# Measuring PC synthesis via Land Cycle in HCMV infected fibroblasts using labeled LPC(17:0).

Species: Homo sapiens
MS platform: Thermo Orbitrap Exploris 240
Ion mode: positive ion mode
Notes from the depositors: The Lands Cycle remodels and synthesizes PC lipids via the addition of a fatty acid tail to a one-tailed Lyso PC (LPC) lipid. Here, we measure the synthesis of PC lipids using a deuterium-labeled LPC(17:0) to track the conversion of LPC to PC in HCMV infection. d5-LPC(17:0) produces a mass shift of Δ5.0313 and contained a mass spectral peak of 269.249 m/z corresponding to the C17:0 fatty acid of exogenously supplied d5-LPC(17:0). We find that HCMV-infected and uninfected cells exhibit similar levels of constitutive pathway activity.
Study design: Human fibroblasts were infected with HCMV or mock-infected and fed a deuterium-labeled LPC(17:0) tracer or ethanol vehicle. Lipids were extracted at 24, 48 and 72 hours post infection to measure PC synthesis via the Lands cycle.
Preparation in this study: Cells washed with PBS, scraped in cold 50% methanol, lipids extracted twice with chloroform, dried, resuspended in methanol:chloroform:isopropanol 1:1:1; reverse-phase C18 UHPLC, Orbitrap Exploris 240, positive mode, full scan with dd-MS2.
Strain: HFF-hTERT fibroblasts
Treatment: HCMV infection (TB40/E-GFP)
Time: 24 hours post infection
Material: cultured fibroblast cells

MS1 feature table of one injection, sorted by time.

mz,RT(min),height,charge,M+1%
594.1610,22.17,1.3e5,-,-
513.8429,22.17,8.3e4,-,-
513.8428,22.34,6.3e4,-,-
786.6016,22.37,5.1e5,1,47
732.5546,22.37,4.3e5,1,44
788.6167,22.37,3.6e5,1,49
758.5703,22.37,2.5e5,-,-
703.5755,22.37,2.5e5,-,-
734.5699,22.37,1.6e5,1,56
790.5601,22.37,1.2e5,-,-
746.5697,22.37,1.0e5,1,61
810.6009,22.37,1.0e5,1,47
814.6880,22.37,7.0e4,1,73
812.6167,22.37,6.2e4,-,-
732.5543,22.47,4.9e5,1,48
786.6013,22.47,4.5e5,1,48
788.6167,22.47,3.5e5,1,50
758.5701,22.47,3.3e5,1,48
703.5753,22.47,2.9e5,1,45
706.5387,22.47,1.3e5,1,38
746.5697,22.47,1.2e5,-,-
784.5858,22.47,1.2e5,1,40
813.6850,22.47,1.1e5,-,-
782.5693,22.47,9.9e4,1,45
810.6008,22.47,9.8e4,-,-
513.8427,22.47,9.3e4,-,-
730.5388,22.47,7.5e4,1,33
594.1605,22.47,6.9e4,1,32
812.6167,22.47,6.6e4,1,65
513.8428,22.57,8.3e4,-,-
760.5859,22.64,2.9e5,1,45
732.5544,22.64,1.5e5,1,43
786.6014,22.64,1.3e5,1,59
788.6167,22.64,9.4e4,1,42
758.5703,22.64,8.8e4,1,47
703.5753,22.64,6.3e4,1,43
786.6015,22.75,1.3e5,-,-
732.5544,22.75,1.2e5,1,47
761.5893,22.75,1.2e5,1,26
788.6168,22.75,7.5e4,-,-
703.5755,22.75,7.5e4,-,-
282.9050,23.40,9.1e4,-,-
350.8925,23.41,8.8e4,-,-
214.9176,23.65,7.8e4,-,-
274.2740,26.48,9.3e4,-,-
277.1798,26.49,7.0e4,-,-
484.2690,26.51,2.1e5,1,37
760.5850,26.57,7.9e4,1,59
424.2176,26.58,7.0e4,-,-
358.2013,26.59,4.2e5,1,25
418.2588,26.59,2.9e5,1,27
221.1172,26.59,9.5e4,-,-
453.2247,26.59,6.2e4,-,-
892.5418,26.60,6.8e4,-,-
720.4107,26.60,6.4e4,1,40
423.2140,26.62,2.1e5,-,-
660.4893,26.62,9.4e4,1,38
471.2142,26.62,9.3e4,1,38
478.3163,26.63,2.9e5,1,30
466.2588,26.63,1.6e5,1,31
572.4368,26.63,1.2e5,-,-
309.2060,26.63,6.7e4,-,-
371.1627,26.63,6.3e4,-,-
483.2716,26.64,1.4e5,-,-
448.2694,26.66,7.5e4,-,-
616.4630,26.67,1.0e5,-,-
526.3163,26.68,1.4e5,1,36
528.4105,26.68,1.4e5,1,32
531.2715,26.68,7.5e4,1,41
299.0617,26.68,7.1e4,-,-
642.3427,26.70,8.2e4,1,38
674.5050,26.70,7.9e4,-,-
396.3320,26.70,7.0e4,-,-
595.3712,26.70,6.2e4,2,77
484.3844,26.72,9.6e4,-,-
414.2634,26.72,8.4e4,1,35
574.3162,26.72,7.9e4,1,33
702.4000,26.72,7.5e4,1,41
542.4262,26.73,1.3e5,-,-
586.4524,26.73,1.2e5,1,50
498.3999,26.73,1.1e5,1,37
630.4788,26.73,1.1e5,-,-
440.3582,26.73,7.3e4,1,32
644.4940,26.73,6.4e4,-,-
908.5520,26.74,6.8e4,-,-
600.4680,26.75,7.2e4,1,37
454.3739,26.76,7.8e4,-,-
512.4155,26.78,9.1e4,-,-
864.5255,26.78,8.0e4,1,46
410.3476,26.78,7.0e4,-,-
570.4575,26.79,1.6e5,-,-
403.2327,26.79,1.2e5,-,-
425.2143,26.79,8.4e4,-,-
702.5362,26.79,6.8e4,1,49
504.3530,26.80,7.4e4,1,28
475.2972,26.82,1.5e5,1,35
430.3891,26.82,6.8e4,-,-
358.3680,26.83,1.6e5,-,-
658.5098,26.83,9.2e4,1,39
492.3235,26.83,8.8e4,1,42
556.4418,26.83,8.4e4,-,-
497.2790,26.83,8.0e4,1,38
820.4996,26.83,6.9e4,-,-
371.1013,26.83,6.4e4,-,-
468.3895,26.84,6.6e4,-,-
500.3944,26.85,2.4e5,1,38
614.4835,26.85,1.3e5,-,-
438.3789,26.86,1.1e5,1,34
377.2153,26.86,8.7e4,-,-
526.4312,26.87,1.7e5,1,38
482.4051,26.87,1.4e5,1,24
628.4992,26.87,8.3e4,1,43
251.0468,26.88,8.7e4,-,-
584.4731,26.94,9.8e4,-,-
622.5151,26.95,1.1e5,1,42
452.3947,26.95,9.7e4,1,25
372.3472,26.95,6.3e4,-,-
496.4207,26.96,1.2e5,-,-
540.4469,26.96,1.1e5,-,-
313.2737,27.01,1.1e5,1,28
353.2663,27.02,1.7e5,-,-
278.2454,27.03,3.1e5,-,-
420.3447,27.09,9.6e4,-,-
398.3629,27.10,3.9e5,1,27
282.2791,27.10,7.2e4,-,-
380.3525,27.11,7.5e4,1,38
502.3526,27.16,8.2e4,-,-
702.2137,27.16,7.1e4,1,65
483.3467,27.22,1.0e5,1,40
381.2976,27.26,3.3e5,1,25
341.3050,27.26,2.0e5,1,19
404.2068,27.26,1.2e5,1,35
568.3632,27.26,7.6e4,-,-
394.2225,27.27,3.5e5,-,-
306.2768,27.27,2.6e5,-,-
397.3313,27.27,9.1e4,-,-
359.3157,27.30,1.3e5,1,18
790.5594,27.30,1.1e5,-,-
437.2728,27.30,1.0e5,-,-
310.3105,27.34,6.3e4,-,-
520.3632,27.35,8.4e4,-,-
776.2324,27.35,7.2e4,1,75
409.1622,27.35,6.4e4,-,-
442.2282,27.37,8.2e4,-,-
489.2247,27.42,1.8e5,-,-
422.2173,27.42,7.0e4,-,-
436.2694,27.44,2.8e5,-,-
415.2726,27.46,1.2e5,1,27
451.3612,27.47,1.6e5,-,-
279.1590,27.49,5.0e5,1,17
372.3190,27.49,8.4e4,-,-
803.5431,27.50,1.8e5,1,51
381.1674,27.50,1.6e5,-,-
435.3218,27.50,1.5e5,-,-
558.4728,27.50,1.1e5,1,48
642.5666,27.50,8.7e4,-,-
760.5851,27.50,7.5e4,-,-
494.4112,27.51,2.8e5,-,-
812.5414,27.51,6.6e4,-,-
363.1568,27.51,6.5e4,-,-
429.2402,27.52,1.1e5,1,39
399.1779,27.53,4.3e5,-,-
441.2248,27.53,2.8e5,-,-
464.3733,27.53,2.2e5,1,33
450.3578,27.54,5.0e5,-,-
371.3156,27.54,3.3e5,-,-
490.3891,27.54,7.6e4,-,-
261.1485,27.54,7.2e4,-,-
472.4361,27.55,1.2e5,-,-
464.2642,27.55,7.1e4,-,-
312.3261,27.56,1.4e5,1,22
400.1813,27.56,1.2e5,-,-
427.1726,27.56,8.2e4,1,30
209.1172,27.57,1.7e5,-,-
395.2259,27.57,9.6e4,-,-
614.5355,27.58,8.5e4,1,50
376.2119,27.59,3.5e5,-,-
360.3238,27.59,3.2e5,1,27
439.4622,27.59,3.0e5,1,36
850.2508,27.59,6.8e4,1,84
490.3162,27.61,8.7e4,-,-
321.3152,27.62,1.2e5,1,31
530.4415,27.63,1.0e5,-,-
590.4333,27.63,7.1e4,-,-
489.3131,27.64,1.9e5,-,-
521.4396,27.71,1.3e5,1,24
506.4204,27.71,9.7e4,1,34
442.3015,27.71,8.5e4,-,-
366.3731,27.72,2.3e5,1,26
419.3157,27.77,6.4e5,1,29
520.4361,27.77,4.1e5,-,-
441.2977,27.78,2.8e5,-,-
586.5043,27.78,2.2e5,1,44
369.3000,27.79,1.4e5,1,26
507.3657,27.80,1.6e5,1,34
341.2687,27.80,1.1e5,1,23
502.4104,27.82,3.5e5,1,28
760.5855,28.05,8.3e4,-,-
513.8429,28.15,1.4e5,-,-
